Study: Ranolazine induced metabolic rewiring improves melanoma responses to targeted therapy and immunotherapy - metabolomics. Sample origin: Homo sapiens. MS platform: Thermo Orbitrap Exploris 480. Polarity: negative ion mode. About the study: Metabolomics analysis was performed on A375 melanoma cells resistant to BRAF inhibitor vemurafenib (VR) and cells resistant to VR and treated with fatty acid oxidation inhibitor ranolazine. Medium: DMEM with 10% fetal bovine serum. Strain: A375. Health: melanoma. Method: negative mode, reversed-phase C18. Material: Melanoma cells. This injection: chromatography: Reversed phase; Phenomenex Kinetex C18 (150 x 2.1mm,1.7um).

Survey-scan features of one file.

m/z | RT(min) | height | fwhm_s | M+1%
389.325 | 3.72 | 5.0e4 | 2 | -
367.358 | 3.73 | 7.6e4 | 6 | -
127.001 | 3.74 | 7.0e5 | 2 | -
112.955 | 3.74 | 5.8e4 | 4 | -
221.121 | 3.74 | 7.3e5 | 16 | -
87.009 | 3.74 | 6.5e5 | 4 | -
128.010 | 3.74 | 5.5e5 | 5 | -
84.028 | 3.74 | 1.9e5 | 9 | -
227.400 | 3.74 | 1.9e5 | 4 | -
129.019 | 3.74 | 1.5e5 | 7 | -
99.926 | 3.74 | 9.9e4 | 13 | -
245.067 | 3.74 | 8.0e4 | 3 | -
174.887 | 3.74 | 5.9e4 | 3 | -
114.020 | 3.75 | 1.2e5 | 10 | -
199.061 | 3.75 | 6.6e4 | 5 | -
261.098 | 3.75 | 6.2e4 | 4 | -
285.083 | 3.75 | 2.2e5 | 5 | -
210.044 | 3.75 | 1.5e5 | 2 | -
351.252 | 3.75 | 1.2e5 | 2 | -
329.270 | 3.75 | 1.1e5 | 3 | -
207.106 | 3.75 | 9.2e4 | 4 | -
159.030 | 3.75 | 9.0e4 | 3 | -
474.388 | 3.75 | 8.7e4 | 5 | -
453.271 | 3.75 | 8.3e4 | 3 | -
367.215 | 3.75 | 7.9e4 | 6 | -
99.009 | 3.75 | 7.0e4 | 6 | -
181.014 | 3.75 | 5.4e4 | 2 | -
245.103 | 3.76 | 2.7e5 | 5 | -
78.986 | 3.76 | 2.7e5 | 1 | -
154.966 | 3.76 | 2.3e5 | 11 | -
157.051 | 3.76 | 2.1e5 | 3 | -
102.957 | 3.76 | 1.6e5 | 2 | -
175.061 | 3.76 | 1.6e5 | 3 | -
180.034 | 3.76 | 1.2e5 | 9 | -
143.035 | 3.76 | 1.0e5 | 4 | -
289.129 | 3.76 | 8.6e4 | 4 | -
201.958 | 3.76 | 7.9e4 | 2 | -
243.087 | 3.76 | 7.7e4 | 4 | -
241.075 | 3.76 | 7.6e4 | 11 | -
97.066 | 3.76 | 7.6e4 | 4 | -
